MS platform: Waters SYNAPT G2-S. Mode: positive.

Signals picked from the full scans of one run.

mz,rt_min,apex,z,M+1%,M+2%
283.0481,0.30,5.0e2,-,-,-
367.1554,0.30,3.0e2,-,-,-
354.2851,0.44,4.6e2,-,-,-
822.7511,0.44,4.1e2,-,-,-
349.1820,0.44,3.5e2,-,-,-
149.0961,0.44,2.0e2,-,-,-
551.6215,0.52,4.3e2,-,-,-
519.1363,0.52,3.4e2,-,-,-
388.2534,0.52,3.1e2,-,-,-
351.1402,0.52,2.4e2,-,-,-
459.2851,0.52,1.8e2,-,-,-
280.1916,0.57,3.9e2,-,-,-
162.0913,0.57,3.5e2,-,-,-
380.2909,0.57,2.7e2,-,-,-
782.7124,0.57,2.3e2,-,-,-
517.3480,0.57,2.1e2,-,-,-
752.2452,0.63,4.5e2,-,-,-
311.1153,0.63,3.0e2,-,-,-
788.6128,0.63,2.6e2,-,-,-
795.7250,0.63,2.6e2,-,-,-
551.6375,0.71,3.7e2,-,-,-
430.0884,0.71,3.5e2,-,-,-
311.2694,0.71,3.4e2,-,-,-
265.0184,0.71,3.3e2,-,-,-
784.1433,0.71,3.1e2,-,-,-
373.2164,0.71,2.8e2,-,-,-
482.4045,0.71,2.3e2,-,-,-
328.2112,0.77,2.8e2,-,-,-
824.7731,0.85,4.2e2,-,-,-
768.7063,0.85,3.6e2,-,-,-
174.0901,0.85,3.0e2,-,-,-
808.7403,0.85,2.9e2,-,-,-
849.7626,0.85,2.6e2,-,-,-
432.2796,0.85,2.3e2,-,-,-
306.3077,0.91,5.9e2,-,-,-
794.7229,0.99,5.7e2,-,-,-
368.4226,0.99,5.3e2,-,-,-
711.2092,0.99,3.0e2,-,-,-
181.1575,0.99,2.9e2,-,-,-
224.1654,0.99,2.7e2,-,-,-
170.1181,0.99,2.1e2,-,-,-
837.2244,1.04,7.8e2,-,-,-
708.1238,1.04,6.8e2,-,-,-
280.0958,1.04,4.5e2,-,-,-
802.5421,1.96,9.2e2,-,-,-
288.2884,1.96,8.5e2,-,-,-
178.1444,1.96,7.9e2,-,-,-
482.2770,1.96,7.1e2,-,-,-
344.2271,1.96,6.2e2,-,-,-
329.2065,1.96,5.4e2,-,-,-
351.1397,2.08,9.3e2,-,-,-
748.5437,2.16,9.0e2,-,-,-
154.0501,2.16,8.8e2,-,-,-
291.1398,2.16,6.2e2,-,-,-
800.5710,2.16,6.1e2,-,-,-
785.4461,2.16,5.5e2,-,-,-
122.9807,2.16,5.3e2,-,-,-
445.2929,2.16,4.8e2,-,-,-
740.5303,2.16,4.7e2,-,-,-
252.9388,2.16,4.4e2,-,-,-
357.0666,2.22,9.0e2,-,-,-
788.5392,2.22,8.9e2,-,-,-
816.6191,2.22,7.3e2,-,-,-
793.5692,2.22,7.1e2,-,-,-
282.0514,2.22,6.2e2,-,-,-
817.5686,2.22,5.9e2,-,-,-
522.5945,2.22,4.3e2,-,-,-
788.5108,2.22,3.8e2,-,-,-
796.5875,2.22,3.5e2,-,-,-
144.9825,2.30,6.3e2,-,-,-
105.9542,2.30,6.1e2,-,-,-
151.0962,2.30,5.7e2,-,-,-
847.5226,2.30,5.4e2,-,-,-
733.5639,2.30,4.6e2,-,-,-
105.0341,2.30,4.4e2,-,-,-
221.0838,2.36,7.4e2,-,-,-
417.0327,2.36,7.1e2,-,-,-
798.5501,2.36,7.1e2,-,-,-
211.9125,2.36,6.5e2,-,-,-
266.9994,2.36,6.3e2,-,-,-
673.3385,2.36,6.2e2,-,-,-
283.0482,2.36,4.6e2,-,-,-
836.2464,2.44,8.3e2,-,-,-
837.2317,2.44,7.9e2,-,-,-
562.3447,2.44,7.5e2,-,-,-
650.4377,2.44,7.5e2,-,-,-
489.3166,2.44,6.6e2,-,-,-
812.5005,2.44,5.8e2,-,-,-
166.1594,2.44,5.8e2,-,-,-
399.2492,2.44,5.7e2,-,-,-
843.5118,2.44,5.6e2,-,-,-
660.4230,2.44,5.5e2,-,-,-
788.4712,2.44,4.1e2,-,-,-
120.9828,2.50,9.0e2,-,-,-
538.2752,2.50,8.2e2,-,-,-
824.5432,2.50,8.2e2,-,-,-
181.0330,2.50,8.1e2,-,-,-
209.9147,2.50,6.8e2,-,-,-
813.5466,2.50,6.6e2,-,-,-
160.9016,2.55,7.7e2,-,-,-
606.3729,2.55,7.4e2,-,-,-
620.3906,2.55,7.3e2,-,-,-
459.4733,2.55,7.0e2,-,-,-
138.0917,2.55,5.7e2,-,-,-
616.4558,2.55,5.0e2,-,-,-
825.5641,2.55,5.0e2,-,-,-
457.2691,2.55,4.7e2,-,-,-
149.0594,2.55,3.3e2,-,-,-
357.0120,2.64,8.3e2,-,-,-
242.2836,2.64,6.8e2,-,-,-
139.1234,2.64,5.4e2,-,-,-
678.4274,2.64,5.2e2,-,-,-
609.3925,2.64,5.1e2,-,-,-
436.2806,2.64,4.6e2,-,-,-
672.4169,2.64,4.5e2,-,-,-
478.2625,2.64,4.0e2,-,-,-
509.3588,2.64,3.6e2,-,-,-
375.2137,2.69,8.7e2,-,-,-
482.2898,2.69,5.3e2,-,-,-
797.5486,2.69,3.7e2,-,-,-
503.3037,2.69,3.3e2,-,-,-
810.6051,2.77,8.2e2,-,-,-
356.0673,2.77,8.1e2,-,-,-
209.2007,2.77,7.5e2,-,-,-
195.1856,2.77,7.4e2,-,-,-
515.5345,2.77,6.1e2,-,-,-
830.5481,2.77,4.7e2,-,-,-
751.2411,2.83,8.1e2,-,-,-
125.1077,2.83,7.7e2,-,-,-
347.1827,2.83,7.2e2,-,-,-
455.2080,2.83,4.8e2,-,-,-
237.1614,2.83,3.2e2,-,-,-
537.1589,2.91,6.4e2,-,-,-
674.3429,2.91,5.3e2,-,-,-
583.3031,2.91,5.2e2,-,-,-
309.2219,2.91,4.1e2,-,-,-
241.2353,2.91,3.8e2,-,-,-
717.3666,2.91,3.6e2,-,-,-
566.3191,2.97,8.9e2,1,48,-
124.0873,2.97,8.2e2,-,-,-
762.2031,2.97,7.3e2,-,-,-
192.1382,2.97,7.0e2,-,-,-
369.3838,3.03,8.0e2,-,-,-
214.2527,3.03,7.8e2,-,-,-
590.3212,3.03,7.4e2,-,-,-
693.1774,3.03,5.0e2,-,-,-
606.3769,3.03,4.9e2,-,-,-
195.1573,3.11,7.5e2,-,-,-
550.3815,3.11,5.4e2,-,-,-
548.2731,3.11,4.7e2,-,-,-
174.0904,3.11,4.3e2,-,-,-
280.0962,3.11,4.3e2,-,-,-
618.3138,3.11,4.2e2,-,-,-
526.3282,3.11,3.2e2,-,-,-
555.2598,3.17,8.1e2,-,-,-
551.6297,3.17,8.1e2,-,-,-
504.3433,3.17,7.3e2,-,-,-
219.1869,3.17,7.2e2,-,-,-
614.1796,3.17,6.0e2,-,-,-
338.2542,3.17,6.0e2,-,-,-
210.1580,3.17,5.4e2,-,-,-
137.0457,3.17,5.3e2,-,-,-
430.2420,3.17,4.9e2,-,-,-
286.3102,3.17,4.1e2,-,-,-
230.1511,3.17,3.6e2,-,-,-
125.0716,3.25,8.1e2,-,-,-
502.3260,3.25,6.6e2,1,52,-
722.4959,3.25,5.8e2,-,-,-
824.7661,3.25,4.9e2,-,-,-
354.2825,3.25,4.9e2,-,-,-
701.4093,3.25,4.1e2,-,-,-
343.0148,3.25,3.7e2,-,-,-
176.1281,3.25,3.2e2,-,-,-
515.5362,3.31,9.3e2,-,-,-
500.2765,3.31,9.1e2,-,-,-
237.1960,3.31,7.7e2,-,-,-
459.2462,3.31,7.5e2,-,-,-
504.3070,3.31,6.4e2,-,-,-
524.2724,3.31,6.0e2,-,-,-
124.9999,3.31,5.9e2,-,-,-
508.3745,3.31,5.8e2,-,-,-
351.0985,3.31,5.7e2,-,-,-
538.1665,3.31,5.2e2,-,-,-
118.0657,3.31,5.1e2,-,-,-
592.2543,3.31,5.0e2,-,-,-
226.1437,3.31,5.0e2,-,-,-
194.1176,3.31,4.1e2,-,-,-
187.1260,3.31,3.8e2,-,-,-
838.2341,3.31,3.0e2,3,170,-
710.2065,3.39,7.0e2,-,-,-
400.2316,3.39,6.8e2,-,-,-
464.2635,3.39,6.7e2,-,-,-
199.1802,3.39,6.3e2,-,-,-
561.3117,3.39,6.2e2,-,-,-
532.2794,3.39,5.7e2,-,-,-
562.2275,3.39,5.4e2,-,-,-
576.3298,3.39,4.8e2,-,-,-
218.1071,3.39,4.7e2,-,-,-
176.1072,3.39,4.4e2,-,-,-
809.5730,3.39,4.0e2,-,-,-
539.1621,3.39,3.8e2,-,-,-
280.1915,3.39,3.6e2,-,-,-
133.0639,3.45,9.2e2,-,-,-
759.5589,3.45,8.3e2,-,-,-
504.3005,3.45,6.1e2,-,-,-
482.3593,3.45,5.7e2,-,-,-
387.2870,3.45,5.3e2,-,-,-
227.1816,3.45,5.2e2,-,-,-
613.1895,3.45,4.9e2,-,-,-
460.2500,3.45,4.4e2,-,-,-
170.1289,3.45,4.1e2,-,-,-
355.2607,3.45,4.0e2,-,-,-
277.1923,3.45,4.0e2,-,-,-
128.0621,3.45,3.9e2,-,-,-
227.1438,3.45,3.7e2,-,-,-
611.3556,3.45,3.1e2,-,-,-
125.0255,3.45,3.0e2,-,-,-
760.5740,3.51,8.9e2,-,-,-
520.2735,3.51,8.4e2,-,-,-
539.2805,3.51,5.7e2,-,-,-
457.2711,3.51,5.5e2,-,-,-
608.2365,3.51,4.2e2,-,-,-
636.3734,3.51,4.0e2,-,-,-
462.2974,3.59,8.6e2,-,-,-
327.0775,3.59,6.9e2,-,-,-
413.2659,3.59,6.4e2,-,-,-
508.3380,3.59,5.5e2,-,-,-
651.5319,3.59,5.4e2,-,-,-
543.3221,3.59,4.6e2,-,-,-
253.1441,3.59,4.6e2,-,-,-
338.2579,3.59,4.3e2,-,-,-
598.4900,3.59,2.6e2,-,-,-
478.2938,3.65,8.7e2,-,-,-
812.5398,3.65,7.0e2,-,-,-
285.3338,3.65,6.5e2,-,-,-
518.2618,3.65,6.2e2,-,-,-
181.1340,3.65,3.8e2,-,-,-
836.5378,3.73,9.2e2,1,47,-
478.2890,3.73,8.7e2,-,-,-
476.2745,3.73,7.0e2,-,-,-
335.1259,3.73,5.6e2,-,-,-
546.2818,3.73,5.2e2,-,-,-
223.2171,3.73,5.0e2,-,-,-
126.0223,3.73,5.0e2,-,-,-
224.1280,3.73,4.3e2,-,-,-
445.2906,3.73,4.0e2,-,-,-
137.0962,3.73,3.9e2,-,-,-
526.3695,3.78,6.2e2,-,-,-
188.0196,3.78,5.0e2,-,-,-
530.2035,3.78,4.5e2,-,-,-
452.2767,3.78,4.3e2,-,-,-
756.5500,3.78,4.1e2,-,-,-
371.1012,3.78,3.0e2,-,-,-
492.2475,3.86,8.3e2,-,-,-
597.4869,3.86,5.7e2,-,-,-
455.3013,3.86,5.5e2,-,-,-
621.3906,3.86,3.9e2,-,-,-
153.1389,3.86,3.6e2,-,-,-
182.1729,3.86,3.6e2,-,-,-
313.3203,3.86,3.1e2,-,-,-
267.0578,3.92,9.2e2,-,-,-
808.5081,3.92,8.9e2,-,-,-
560.3119,3.92,7.8e2,-,-,-
142.0865,3.92,7.6e2,-,-,-
289.1402,3.92,6.9e2,-,-,-
835.5362,3.92,6.8e2,-,-,-
251.0467,3.92,5.6e2,-,-,-
388.3936,3.92,5.3e2,-,-,-
726.4169,3.92,5.1e2,-,-,-
784.5031,3.92,4.3e2,-,-,-
782.1374,3.92,3.9e2,-,-,-
142.0353,3.92,3.7e2,-,-,-
322.1327,3.92,3.2e2,-,-,-
710.1274,3.92,2.8e2,-,-,-
641.5151,3.92,2.7e2,-,-,-
283.0322,3.98,8.6e2,-,-,-
113.0350,3.98,8.2e2,-,-,-
453.2046,3.98,7.7e2,-,-,-
114.8937,3.98,7.6e2,-,-,-
241.2718,3.98,6.8e2,-,-,-
602.5137,3.98,5.7e2,-,-,-
518.2979,3.98,5.0e2,-,-,-
228.1004,3.98,3.1e2,-,-,-
348.3250,4.06,7.2e2,-,-,-
237.2320,4.06,6.7e2,-,-,-
163.0754,4.06,5.0e2,-,-,-
250.1923,4.06,4.9e2,-,-,-
371.3262,4.06,4.0e2,-,-,-
535.3264,4.06,3.9e2,-,-,-
522.5954,4.06,3.5e2,-,-,-
151.0970,4.06,3.1e2,-,-,-
614.1773,4.12,7.7e2,-,-,-
294.2054,4.12,6.1e2,-,-,-
173.0794,4.12,4.3e2,-,-,-
267.9677,4.12,3.8e2,-,-,-
499.3496,4.12,3.6e2,-,-,-
312.3609,4.12,3.2e2,-,-,-
209.1326,4.20,8.3e2,-,-,-
722.5154,4.20,6.2e2,-,-,-
697.2080,4.20,4.8e2,-,-,-
116.1074,4.20,4.4e2,-,-,-
227.1429,4.20,4.3e2,-,-,-
560.2596,4.20,4.3e2,-,-,-
105.0345,4.20,4.2e2,-,-,-
193.1456,4.20,3.7e2,-,-,-
381.1091,4.20,3.6e2,-,-,-
834.6009,4.20,3.1e2,-,-,-
629.3136,4.20,3.1e2,-,-,-
539.1644,4.20,3.0e2,-,-,-
445.2882,4.20,2.9e2,-,-,-
299.1603,4.20,2.9e2,-,-,-
629.5357,4.26,4.3e2,-,-,-
427.3868,4.26,3.0e2,-,-,-
227.2013,4.26,3.0e2,-,-,-
313.3221,4.26,2.7e2,-,-,-
346.3094,4.34,6.8e2,-,-,-
752.2407,4.34,6.1e2,-,-,-
621.2998,4.34,5.8e2,-,-,-
343.2955,4.34,5.5e2,-,-,-
366.1623,4.34,4.2e2,-,-,-
372.0645,4.34,3.9e2,-,-,-
808.5149,4.34,3.4e2,-,-,-
210.1851,4.40,6.3e2,-,-,-
348.3274,4.40,5.8e2,-,-,-
497.2396,4.40,5.2e2,-,-,-
760.5894,4.40,4.5e2,-,-,-
338.2546,4.40,4.2e2,-,-,-
824.7614,4.40,3.3e2,-,-,-
699.3724,4.40,3.1e2,-,-,-
660.2627,4.40,2.9e2,-,-,-
346.3121,4.46,7.4e2,-,-,-
152.1073,4.46,5.3e2,-,-,-
286.3099,4.46,5.1e2,-,-,-
623.3169,4.46,4.8e2,-,-,-
727.2235,4.54,7.9e2,-,-,-
306.3055,4.54,7.3e2,-,-,-
803.2562,4.54,6.8e2,-,-,-
103.0758,4.54,4.0e2,-,-,-
693.1818,4.54,3.1e2,-,-,-
519.1341,4.54,2.7e2,-,-,-
100.0762,4.59,7.5e2,-,-,-
227.1819,4.59,5.5e2,-,-,-
296.2946,4.59,4.4e2,-,-,-
259.2832,4.59,4.3e2,-,-,-
218.1084,4.59,3.7e2,-,-,-
193.1392,4.59,3.2e2,-,-,-
327.9659,4.59,2.4e2,-,-,-
429.0912,4.67,6.4e2,-,-,-
209.2012,4.67,5.8e2,-,-,-
191.0549,4.67,4.8e2,-,-,-
280.0962,4.67,4.1e2,-,-,-
237.0795,4.67,3.8e2,-,-,-
170.1385,4.67,3.7e2,-,-,-
152.0376,4.67,3.0e2,-,-,-
260.1846,4.73,9.0e2,-,-,-
371.0640,4.73,8.8e2,-,-,-
195.1217,4.73,7.0e2,-,-,-
324.3253,4.73,5.3e2,-,-,-
194.1168,4.73,4.2e2,-,-,-
556.4385,4.73,4.1e2,-,-,-
608.3860,4.73,3.9e2,-,-,-
822.7453,4.73,3.8e2,-,-,-
149.0452,4.73,3.3e2,-,-,-
759.5601,4.73,3.1e2,-,-,-
207.0322,4.81,7.6e2,-,-,-
343.9915,4.81,6.0e2,-,-,-
838.2273,4.81,5.3e2,-,-,-
407.3371,4.81,4.0e2,-,-,-
174.0901,4.81,3.5e2,-,-,-
209.0120,4.81,3.2e2,-,-,-
431.0864,4.81,3.1e2,-,-,-
159.1165,4.81,3.0e2,-,-,-
265.0210,4.81,2.6e2,-,-,-
173.0427,4.81,2.3e2,-,-,-
501.0519,4.87,9.2e2,-,-,-
336.0523,4.87,8.3e2,-,-,-
358.9799,4.87,7.4e2,-,-,-
342.0173,4.87,6.3e2,-,-,-
283.1747,4.87,6.2e2,-,-,-
360.9756,4.87,6.2e2,-,-,-
430.0883,4.87,5.8e2,-,-,-
519.9844,4.87,5.8e2,-,-,-
343.0154,4.87,5.8e2,-,-,-
400.9834,4.87,4.8e2,-,-,-
176.1069,4.87,4.7e2,-,-,-
391.2837,4.87,4.3e2,-,-,-
653.4094,4.87,2.4e2,-,-,-
282.0508,4.93,8.4e2,-,-,-
503.1053,4.93,8.1e2,1,37,-
283.0475,4.93,7.6e2,-,-,-
416.0351,4.93,7.0e2,-,-,-
466.9804,4.93,6.3e2,-,-,-
565.3165,4.93,6.1e2,-,-,-
266.9982,4.93,6.0e2,-,-,-
417.0334,4.93,5.8e2,-,-,-
253.1437,4.93,3.8e2,-,-,-
806.5796,4.93,2.6e2,-,-,-
377.1457,5.01,9.0e2,-,-,-
538.1626,5.01,5.9e2,-,-,-
604.2896,5.01,4.7e2,-,-,-
